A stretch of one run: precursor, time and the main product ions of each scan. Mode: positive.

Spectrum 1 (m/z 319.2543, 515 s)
mz 151.153, y 16; mz 161.132, y 16; mz 165.163, y 19; mz 179.180, y 15; mz 263.231, y 13; mz 280.266, y 68; mz 281.268, y 20; mz 301.279, y 28; mz 301.292, y 100; mz 302.290, y 22

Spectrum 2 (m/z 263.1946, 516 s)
mz 163.145, y 21; mz 163.156, y 21; mz 175.147, y 23; mz 179.178, y 21; mz 184.028, y 22; mz 189.165, y 35; mz 190.165, y 21; mz 223.102, y 31; mz 226.051, y 20; mz 245.229, y 100

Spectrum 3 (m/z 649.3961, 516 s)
mz 252.267, y 20; mz 264.264, y 100; mz 265.286, y 29; mz 282.278, y 29; mz 283.269, y 28; mz 292.297, y 21; mz 308.214, y 24; mz 337.217, y 29; mz 371.862, y 18; mz 591.593, y 17

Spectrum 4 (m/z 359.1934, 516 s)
mz 172.112, y 100

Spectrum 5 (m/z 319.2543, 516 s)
mz 175.152, y 35; mz 196.853, y 29; mz 239.184, y 49; mz 240.843, y 64; mz 264.240, y 35; mz 278.242, y 42; mz 280.107, y 35; mz 280.266, y 32; mz 281.267, y 62; mz 301.293, y 100

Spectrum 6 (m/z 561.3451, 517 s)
mz 281.297, y 100

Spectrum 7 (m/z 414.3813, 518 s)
mz 366.409, y 5; mz 378.409, y 7; mz 396.419, y 100; mz 397.422, y 24

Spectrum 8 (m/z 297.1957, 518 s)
mz 215.017, y 28; mz 215.890, y 100; mz 217.015, y 21; mz 256.261, y 69; mz 258.277, y 37; mz 260.883, y 28

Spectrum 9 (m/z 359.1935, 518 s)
mz 172.117, y 54; mz 195.123, y 100

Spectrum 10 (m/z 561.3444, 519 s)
mz 221.151, y 26; mz 277.152, y 42; mz 281.297, y 100; mz 282.282, y 33; mz 282.299, y 25; mz 345.213, y 36; mz 371.154, y 28; mz 441.782, y 44; mz 441.805, y 79; mz 519.328, y 31

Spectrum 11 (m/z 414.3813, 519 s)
mz 366.408, y 4; mz 378.409, y 7; mz 396.420, y 100; mz 397.423, y 22

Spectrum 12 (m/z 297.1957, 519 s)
mz 205.200, y 17; mz 215.891, y 100; mz 216.893, y 17; mz 217.880, y 27; mz 237.183, y 15; mz 256.260, y 42; mz 256.271, y 56; mz 257.261, y 16; mz 272.292, y 13; mz 282.283, y 21

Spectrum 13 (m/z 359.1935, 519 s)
mz 358.243, y 1; mz 359.125, y 1; mz 359.197, y 1; mz 359.240, y 100

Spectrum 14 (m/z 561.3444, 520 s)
mz 238.847, y 65; mz 281.261, y 44; mz 281.286, y 80; mz 281.295, y 74; mz 282.285, y 65; mz 283.277, y 65; mz 419.285, y 43; mz 438.159, y 43; mz 439.810, y 60; mz 441.806, y 100

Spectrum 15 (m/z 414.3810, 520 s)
mz 366.409, y 5; mz 378.408, y 8; mz 396.419, y 100; mz 397.422, y 22

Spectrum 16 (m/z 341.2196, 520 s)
mz 240.233, y 8; mz 301.075, y 100; mz 302.077, y 14

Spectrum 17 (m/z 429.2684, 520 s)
mz 309.270, y 6; mz 309.283, y 15; mz 311.294, y 100; mz 312.298, y 14; mz 429.267, y 3

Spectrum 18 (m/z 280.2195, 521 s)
mz 201.048, y 51; mz 202.046, y 27; mz 238.978, y 50; mz 240.973, y 36; mz 245.225, y 89; mz 245.234, y 31; mz 262.226, y 37; mz 263.233, y 100; mz 263.243, y 79; mz 264.239, y 43

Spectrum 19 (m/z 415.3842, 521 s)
mz 352.392, y 4; mz 366.412, y 7; mz 378.406, y 7; mz 396.420, y 100; mz 397.424, y 28

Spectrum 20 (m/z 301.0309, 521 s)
mz 193.124, y 40; mz 240.243, y 100; mz 255.217, y 75; mz 259.059, y 43; mz 260.015, y 48; mz 261.127, y 46; mz 263.081, y 58; mz 268.267, y 42; mz 283.216, y 68; mz 283.280, y 47

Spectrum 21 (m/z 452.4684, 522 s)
mz 352.360, y 51; mz 353.359, y 12; mz 369.163, y 6; mz 371.163, y 100; mz 372.174, y 10; mz 373.155, y 10; mz 396.285, y 6; mz 413.265, y 14; mz 414.270, y 7; mz 438.432, y 10

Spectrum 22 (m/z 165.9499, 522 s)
mz 165.070, y 5; mz 165.093, y 1; mz 165.130, y 2; mz 165.981, y 100; mz 166.048, y 1; mz 166.058, y 1; mz 166.075, y 2; mz 166.099, y 1; mz 166.120, y 2; mz 166.157, y 1

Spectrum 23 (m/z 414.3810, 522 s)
mz 366.413, y 6; mz 378.411, y 5; mz 396.420, y 100; mz 397.424, y 27

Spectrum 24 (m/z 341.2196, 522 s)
mz 240.232, y 5; mz 301.075, y 100; mz 302.080, y 16

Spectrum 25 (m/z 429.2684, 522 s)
mz 187.009, y 4; mz 309.279, y 13; mz 310.283, y 6; mz 311.294, y 100; mz 312.298, y 19; mz 410.435, y 4

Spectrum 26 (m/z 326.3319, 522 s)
mz 215.890, y 9; mz 217.886, y 5; mz 243.883, y 100; mz 244.883, y 10; mz 245.880, y 33; mz 246.880, y 6; mz 285.103, y 10

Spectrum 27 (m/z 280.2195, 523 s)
mz 179.177, y 18; mz 201.001, y 12; mz 201.045, y 35; mz 238.979, y 23; mz 240.976, y 50; mz 241.885, y 46; mz 245.224, y 16; mz 245.234, y 20; mz 263.237, y 100; mz 265.149, y 12

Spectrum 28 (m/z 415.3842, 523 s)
mz 366.411, y 9; mz 374.308, y 7; mz 375.304, y 4; mz 378.407, y 7; mz 396.420, y 100; mz 397.424, y 36; mz 398.425, y 4

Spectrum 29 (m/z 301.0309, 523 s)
mz 156.150, y 29; mz 181.903, y 28; mz 212.242, y 27; mz 217.886, y 100; mz 221.054, y 63; mz 229.923, y 32; mz 260.093, y 31; mz 261.144, y 37; mz 263.170, y 43; mz 264.063, y 29

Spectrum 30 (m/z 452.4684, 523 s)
mz 287.791, y 6; mz 296.149, y 5; mz 352.363, y 48; mz 371.164, y 100; mz 372.167, y 30; mz 373.168, y 8; mz 413.201, y 5; mz 413.279, y 12; mz 414.273, y 7; mz 414.288, y 7

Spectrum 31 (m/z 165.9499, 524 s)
mz 150.916, y 100

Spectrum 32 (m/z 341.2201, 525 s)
mz 240.233, y 5; mz 301.075, y 100; mz 302.080, y 12

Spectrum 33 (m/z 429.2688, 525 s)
mz 309.280, y 16; mz 310.283, y 4; mz 311.294, y 100; mz 312.299, y 14; mz 374.307, y 4; mz 396.291, y 3; mz 429.263, y 7

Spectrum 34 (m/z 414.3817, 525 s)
mz 374.303, y 100; mz 375.306, y 20; mz 376.312, y 3; mz 378.416, y 3; mz 396.421, y 41; mz 397.413, y 4; mz 397.430, y 10

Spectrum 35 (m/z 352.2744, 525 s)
mz 161.131, y 4; mz 195.176, y 3; mz 317.284, y 10; mz 335.294, y 100; mz 336.300, y 19

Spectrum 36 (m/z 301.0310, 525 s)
mz 172.008, y 47; mz 173.131, y 43; mz 196.927, y 36; mz 201.166, y 47; mz 212.235, y 59; mz 244.233, y 42; mz 261.017, y 39; mz 261.145, y 54; mz 273.301, y 45; mz 282.288, y 100

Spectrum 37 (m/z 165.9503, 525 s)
mz 165.068, y 6; mz 165.090, y 1; mz 165.129, y 4; mz 165.142, y 1; mz 165.162, y 2; mz 165.981, y 100; mz 166.080, y 1; mz 166.087, y 1; mz 166.128, y 1; mz 166.159, y 1

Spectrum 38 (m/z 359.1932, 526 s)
mz 358.330, y 32; mz 358.990, y 1; mz 359.240, y 100; mz 359.334, y 8

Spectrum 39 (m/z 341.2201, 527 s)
mz 240.236, y 6; mz 301.075, y 100; mz 302.074, y 8; mz 302.089, y 5

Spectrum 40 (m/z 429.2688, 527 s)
mz 309.277, y 13; mz 309.292, y 6; mz 310.281, y 5; mz 311.295, y 100; mz 312.302, y 16; mz 374.307, y 5; mz 410.438, y 5; mz 429.264, y 23

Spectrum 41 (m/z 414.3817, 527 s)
mz 374.302, y 100; mz 375.307, y 19; mz 396.420, y 16; mz 397.425, y 6

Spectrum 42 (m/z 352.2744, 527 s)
mz 299.276, y 3; mz 307.300, y 4; mz 317.284, y 12; mz 335.294, y 100; mz 336.298, y 20

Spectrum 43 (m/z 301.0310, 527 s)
mz 159.123, y 62; mz 169.057, y 82; mz 212.237, y 100; mz 212.850, y 46; mz 217.874, y 55; mz 217.889, y 89; mz 257.172, y 74; mz 260.052, y 74; mz 272.296, y 98; mz 287.170, y 48

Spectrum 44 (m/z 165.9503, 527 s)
mz 153.073, y 97; mz 153.132, y 100

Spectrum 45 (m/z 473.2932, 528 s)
mz 290.263, y 67; mz 351.132, y 67; mz 364.233, y 100; mz 374.319, y 86

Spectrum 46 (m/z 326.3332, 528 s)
mz 215.890, y 9; mz 243.884, y 100; mz 244.887, y 7; mz 245.880, y 42; mz 246.883, y 6; mz 285.102, y 5

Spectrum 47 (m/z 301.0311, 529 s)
mz 192.036, y 53; mz 217.885, y 100; mz 258.914, y 47; mz 259.104, y 36; mz 272.294, y 65; mz 282.058, y 59; mz 282.276, y 48; mz 283.271, y 37; mz 285.055, y 36; mz 287.221, y 45

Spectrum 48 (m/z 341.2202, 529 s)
mz 301.075, y 100; mz 302.078, y 15

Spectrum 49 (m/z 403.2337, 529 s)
mz 283.264, y 100; mz 284.267, y 17

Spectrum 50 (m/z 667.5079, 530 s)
mz 282.278, y 9; mz 283.265, y 56; mz 309.281, y 11; mz 311.297, y 48; mz 333.289, y 38; mz 351.301, y 100; mz 352.285, y 18; mz 352.307, y 22; mz 369.313, y 27; mz 377.320, y 11

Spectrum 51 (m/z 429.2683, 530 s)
mz 309.281, y 17; mz 311.295, y 100; mz 312.297, y 16; mz 380.427, y 4; mz 410.439, y 17; mz 411.441, y 7

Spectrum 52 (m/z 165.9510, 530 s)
mz 165.044, y 1; mz 165.058, y 1; mz 165.067, y 5; mz 165.107, y 1; mz 165.123, y 2; mz 165.131, y 2; mz 165.982, y 100; mz 166.061, y 1; mz 166.073, y 4; mz 166.088, y 1

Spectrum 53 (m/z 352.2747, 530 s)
mz 151.111, y 8; mz 254.863, y 18; mz 254.877, y 16; mz 271.833, y 8; mz 272.882, y 24; mz 307.297, y 8; mz 311.122, y 10; mz 313.177, y 8; mz 335.298, y 100; mz 336.297, y 24

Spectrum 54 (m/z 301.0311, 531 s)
mz 163.151, y 41; mz 217.890, y 66; mz 218.882, y 28; mz 219.007, y 32; mz 219.909, y 34; mz 259.274, y 53; mz 272.295, y 100; mz 272.308, y 52; mz 273.303, y 34; mz 282.275, y 75

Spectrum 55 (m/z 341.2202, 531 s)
mz 240.236, y 6; mz 301.075, y 100; mz 302.081, y 13

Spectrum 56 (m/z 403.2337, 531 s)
mz 283.263, y 100; mz 284.267, y 18

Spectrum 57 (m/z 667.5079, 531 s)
mz 237.223, y 12; mz 283.262, y 55; mz 311.292, y 47; mz 311.305, y 18; mz 333.290, y 31; mz 351.303, y 100; mz 352.287, y 31; mz 352.309, y 11; mz 369.308, y 27; mz 377.319, y 25

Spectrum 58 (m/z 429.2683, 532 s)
mz 309.279, y 16; mz 310.288, y 4; mz 311.294, y 100; mz 312.288, y 3; mz 312.300, y 12; mz 313.302, y 3; mz 410.439, y 14

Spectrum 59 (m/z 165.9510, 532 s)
mz 151.049, y 100; mz 155.964, y 77

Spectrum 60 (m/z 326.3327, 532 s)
mz 215.891, y 7; mz 243.884, y 100; mz 244.885, y 10; mz 245.881, y 42; mz 285.103, y 5

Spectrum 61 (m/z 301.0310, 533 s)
mz 182.112, y 48; mz 186.991, y 100; mz 215.084, y 40; mz 217.881, y 50; mz 262.116, y 58; mz 264.934, y 57; mz 282.279, y 47; mz 283.268, y 62; mz 286.224, y 48; mz 299.361, y 43

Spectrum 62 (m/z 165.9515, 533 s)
mz 164.055, y 100

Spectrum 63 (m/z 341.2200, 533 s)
mz 301.075, y 100; mz 302.080, y 13

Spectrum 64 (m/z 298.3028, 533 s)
mz 256.263, y 100; mz 257.268, y 21

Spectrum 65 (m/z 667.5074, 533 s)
mz 282.283, y 15; mz 283.258, y 70; mz 283.270, y 43; mz 311.296, y 94; mz 333.291, y 16; mz 351.301, y 100; mz 352.285, y 40; mz 369.312, y 37; mz 377.322, y 20; mz 650.645, y 13

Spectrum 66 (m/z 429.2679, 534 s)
mz 309.272, y 8; mz 309.284, y 15; mz 310.285, y 4; mz 311.294, y 100; mz 312.299, y 17; mz 391.285, y 5; mz 410.433, y 8; mz 429.263, y 5

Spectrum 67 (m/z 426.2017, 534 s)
mz 309.280, y 75; mz 310.277, y 7; mz 311.296, y 100; mz 312.300, y 4; mz 322.318, y 4; mz 367.010, y 4; mz 385.176, y 6; mz 385.193, y 3; mz 410.438, y 27; mz 411.437, y 6

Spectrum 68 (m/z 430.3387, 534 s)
mz 310.286, y 3; mz 311.294, y 100; mz 312.298, y 15

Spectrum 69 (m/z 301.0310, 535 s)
mz 161.129, y 44; mz 185.122, y 63; mz 216.006, y 57; mz 241.079, y 59; mz 245.199, y 100; mz 258.135, y 57; mz 259.038, y 56; mz 260.028, y 51; mz 263.084, y 68; mz 265.190, y 52

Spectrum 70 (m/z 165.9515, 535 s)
mz 164.903, y 1; mz 165.063, y 3; mz 165.072, y 1; mz 165.127, y 2; mz 165.982, y 100; mz 166.071, y 1; mz 166.078, y 1; mz 166.115, y 1; mz 166.165, y 1

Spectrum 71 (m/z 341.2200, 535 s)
mz 240.234, y 4; mz 301.076, y 100; mz 302.079, y 15

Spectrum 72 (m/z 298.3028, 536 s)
mz 256.263, y 100; mz 257.267, y 23

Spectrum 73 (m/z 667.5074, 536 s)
mz 282.275, y 10; mz 283.266, y 100; mz 311.293, y 50; mz 312.298, y 9; mz 333.292, y 32; mz 351.293, y 27; mz 351.305, y 53; mz 352.290, y 24; mz 352.307, y 13; mz 369.309, y 16

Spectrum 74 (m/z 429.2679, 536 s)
mz 309.278, y 13; mz 310.290, y 4; mz 311.295, y 100; mz 312.300, y 16; mz 410.439, y 5

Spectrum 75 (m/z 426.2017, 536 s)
mz 167.102, y 14; mz 167.112, y 12; mz 189.017, y 9; mz 301.137, y 32; mz 301.152, y 10; mz 309.281, y 57; mz 311.295, y 100; mz 315.121, y 39; mz 385.184, y 9; mz 410.439, y 16

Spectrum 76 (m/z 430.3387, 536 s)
mz 311.295, y 100; mz 312.299, y 14

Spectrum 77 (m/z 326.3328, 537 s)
mz 215.889, y 14; mz 243.884, y 100; mz 244.885, y 13; mz 245.880, y 36; mz 246.880, y 5; mz 247.874, y 5

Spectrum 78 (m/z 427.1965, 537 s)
mz 167.107, y 10; mz 301.134, y 7; mz 301.150, y 8; mz 309.281, y 31; mz 310.282, y 5; mz 311.294, y 100; mz 312.304, y 5; mz 315.122, y 14; mz 315.139, y 4; mz 410.436, y 7

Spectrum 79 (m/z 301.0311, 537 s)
mz 167.079, y 55; mz 212.238, y 76; mz 217.882, y 76; mz 219.011, y 53; mz 257.227, y 50; mz 261.884, y 53; mz 282.282, y 54; mz 283.052, y 49; mz 284.291, y 62; mz 286.227, y 100

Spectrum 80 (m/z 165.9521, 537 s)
mz 153.845, y 79; mz 155.963, y 100

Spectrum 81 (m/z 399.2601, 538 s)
mz 283.264, y 100; mz 284.269, y 11; mz 357.153, y 4

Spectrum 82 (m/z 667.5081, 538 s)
mz 283.264, y 80; mz 284.273, y 14; mz 311.293, y 100; mz 312.298, y 14; mz 333.289, y 13; mz 333.301, y 13; mz 351.302, y 91; mz 352.287, y 47; mz 369.319, y 20; mz 650.648, y 18

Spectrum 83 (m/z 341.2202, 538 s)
mz 240.231, y 3; mz 301.075, y 100; mz 302.081, y 13

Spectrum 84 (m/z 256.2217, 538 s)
mz 157.099, y 43; mz 175.998, y 41; mz 186.187, y 56; mz 189.998, y 72; mz 201.185, y 41; mz 214.153, y 44; mz 215.891, y 100; mz 217.033, y 41; mz 219.065, y 50; mz 230.249, y 40

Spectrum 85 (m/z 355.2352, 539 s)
mz 177.163, y 49; mz 254.872, y 41; mz 272.881, y 100; mz 295.896, y 51; mz 313.190, y 29; mz 317.213, y 50; mz 317.256, y 32; mz 340.358, y 28

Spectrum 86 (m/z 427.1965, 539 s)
mz 309.282, y 24; mz 310.283, y 3; mz 311.296, y 100; mz 312.300, y 7; mz 385.182, y 5

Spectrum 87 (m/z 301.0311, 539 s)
mz 157.099, y 78; mz 220.002, y 35; mz 227.226, y 31; mz 238.188, y 27; mz 255.213, y 100; mz 256.209, y 44; mz 262.036, y 25; mz 262.163, y 27; mz 283.177, y 26; mz 283.207, y 83

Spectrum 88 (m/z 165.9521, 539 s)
mz 152.060, y 100

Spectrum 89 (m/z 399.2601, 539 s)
mz 283.263, y 100; mz 284.263, y 7; mz 284.274, y 3

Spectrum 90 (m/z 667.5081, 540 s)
mz 283.265, y 100; mz 284.268, y 22; mz 311.294, y 99; mz 333.293, y 24; mz 351.299, y 54; mz 352.288, y 14; mz 352.307, y 19; mz 369.318, y 26; mz 377.321, y 13; mz 651.661, y 14

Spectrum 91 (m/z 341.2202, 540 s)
mz 240.236, y 6; mz 301.076, y 100; mz 302.081, y 12

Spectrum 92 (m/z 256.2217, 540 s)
mz 190.000, y 33; mz 190.008, y 100; mz 191.995, y 47; mz 193.940, y 30; mz 195.117, y 29; mz 195.212, y 29; mz 215.040, y 33; mz 215.889, y 65; mz 217.057, y 43; mz 239.236, y 37

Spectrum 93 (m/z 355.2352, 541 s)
mz 254.862, y 100; mz 254.874, y 99; mz 313.175, y 65

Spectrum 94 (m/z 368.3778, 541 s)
mz 161.133, y 77; mz 175.147, y 58; mz 267.010, y 56; mz 268.264, y 96; mz 268.274, y 70; mz 283.260, y 41; mz 324.321, y 100; mz 324.334, y 69; mz 349.288, y 45; mz 351.285, y 77

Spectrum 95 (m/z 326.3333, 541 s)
mz 215.898, y 7; mz 243.885, y 100; mz 244.886, y 8; mz 245.881, y 37; mz 246.882, y 6; mz 247.879, y 5

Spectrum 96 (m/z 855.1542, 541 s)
mz 252.276, y 100; mz 357.071, y 75; mz 358.077, y 88; mz 388.748, y 97; mz 395.166, y 75; mz 588.797, y 86; mz 610.309, y 83; mz 644.950, y 83; mz 659.573, y 81; mz 837.368, y 78

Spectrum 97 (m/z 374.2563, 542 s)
mz 255.233, y 100

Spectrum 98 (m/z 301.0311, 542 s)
mz 218.026, y 54; mz 219.018, y 90; mz 221.172, y 52; mz 249.232, y 48; mz 255.219, y 69; mz 258.229, y 57; mz 259.028, y 66; mz 261.077, y 52; mz 262.138, y 45; mz 285.105, y 100

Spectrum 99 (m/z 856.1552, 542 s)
mz 295.271, y 58; mz 340.340, y 57; mz 357.063, y 89; mz 415.268, y 46; mz 422.365, y 53; mz 578.027, y 53; mz 600.415, y 47; mz 684.223, y 49; mz 690.460, y 51; mz 730.587, y 100

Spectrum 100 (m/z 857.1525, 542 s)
mz 258.827, y 75; mz 317.752, y 60; mz 411.318, y 100; mz 439.334, y 68; mz 509.607, y 65; mz 571.425, y 67; mz 587.089, y 68; mz 763.098, y 53; mz 788.617, y 54; mz 810.571, y 89

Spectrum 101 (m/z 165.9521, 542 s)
mz 150.990, y 100; mz 151.061, y 40

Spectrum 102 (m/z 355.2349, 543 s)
mz 355.240, y 1; mz 355.281, y 100

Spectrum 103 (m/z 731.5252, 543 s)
mz 153.052, y 51; mz 181.081, y 75; mz 447.305, y 100; mz 447.323, y 99; mz 461.332, y 90; mz 475.318, y 80; mz 475.341, y 97; mz 475.357, y 75; mz 476.344, y 50; mz 579.555, y 73

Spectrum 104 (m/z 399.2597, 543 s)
mz 283.264, y 100; mz 284.269, y 8; mz 357.155, y 5

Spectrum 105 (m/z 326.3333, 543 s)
mz 215.889, y 11; mz 243.884, y 100; mz 244.888, y 10; mz 245.881, y 36; mz 246.882, y 5

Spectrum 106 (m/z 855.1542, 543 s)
mz 237.152, y 42; mz 271.161, y 58; mz 281.047, y 42; mz 281.055, y 70; mz 343.018, y 91; mz 355.079, y 77; mz 357.066, y 100; mz 427.257, y 56; mz 427.380, y 46; mz 486.337, y 54

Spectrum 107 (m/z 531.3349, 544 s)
mz 161.098, y 55; mz 197.048, y 57; mz 275.137, y 53; mz 362.220, y 58; mz 371.255, y 100; mz 376.318, y 100; mz 410.135, y 57; mz 491.266, y 53; mz 492.322, y 70; mz 495.357, y 82

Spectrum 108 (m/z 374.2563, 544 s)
mz 155.106, y 20; mz 255.235, y 100; mz 263.208, y 18; mz 268.018, y 13; mz 279.134, y 13; mz 332.289, y 12; mz 333.242, y 42; mz 335.225, y 16; mz 347.198, y 14; mz 374.255, y 28

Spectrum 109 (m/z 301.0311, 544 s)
mz 183.124, y 61; mz 185.122, y 100; mz 212.237, y 42; mz 217.896, y 54; mz 235.142, y 41; mz 259.060, y 39; mz 261.113, y 43; mz 263.161, y 39; mz 263.243, y 87; mz 282.283, y 38

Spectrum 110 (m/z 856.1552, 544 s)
mz 165.050, y 52; mz 269.094, y 67; mz 327.058, y 58; mz 327.266, y 89; mz 339.968, y 55; mz 461.249, y 81; mz 500.242, y 100; mz 500.378, y 56; mz 614.593, y 81; mz 707.693, y 69

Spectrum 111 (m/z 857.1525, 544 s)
mz 209.039, y 73; mz 286.211, y 92; mz 295.004, y 75; mz 346.162, y 69; mz 535.317, y 86; mz 542.123, y 78; mz 585.500, y 82; mz 604.245, y 92; mz 631.534, y 100; mz 718.657, y 69

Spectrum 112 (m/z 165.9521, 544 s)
mz 150.138, y 100; mz 151.077, y 47; mz 152.152, y 63

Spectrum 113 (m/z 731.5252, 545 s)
mz 181.083, y 23; mz 419.283, y 19; mz 447.314, y 29; mz 461.309, y 23; mz 475.346, y 100; mz 476.352, y 27; mz 551.513, y 21; mz 579.525, y 28; mz 580.527, y 22; mz 601.521, y 25

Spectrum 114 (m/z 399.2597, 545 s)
mz 283.264, y 100; mz 284.268, y 6

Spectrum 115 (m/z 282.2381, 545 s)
mz 151.147, y 4; mz 163.148, y 10; mz 165.163, y 4; mz 177.163, y 8; mz 191.179, y 6; mz 226.217, y 4; mz 247.242, y 100; mz 248.246, y 16; mz 265.253, y 92; mz 266.256, y 15

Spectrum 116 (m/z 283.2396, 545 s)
mz 151.149, y 4; mz 163.148, y 11; mz 165.164, y 5; mz 177.163, y 7; mz 191.179, y 7; mz 212.202, y 4; mz 247.242, y 100; mz 248.245, y 22; mz 265.253, y 89; mz 266.255, y 20

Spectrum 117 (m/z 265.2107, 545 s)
mz 163.147, y 5; mz 165.163, y 5; mz 177.168, y 5; mz 191.174, y 4; mz 207.034, y 3; mz 225.193, y 4; mz 228.235, y 4; mz 247.243, y 100; mz 248.242, y 13; mz 248.255, y 9

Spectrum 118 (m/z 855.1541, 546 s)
mz 169.052, y 45; mz 223.060, y 77; mz 284.046, y 55; mz 356.076, y 65; mz 357.068, y 100; mz 358.068, y 62; mz 745.864, y 46; mz 782.477, y 44; mz 809.658, y 54; mz 841.771, y 45

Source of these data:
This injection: run type: blank; method: UPLC-QTOF DDA MS/MS, 1 uL injection
Study: Zostera 171106 CDWpeak 150-1200mz
Accession: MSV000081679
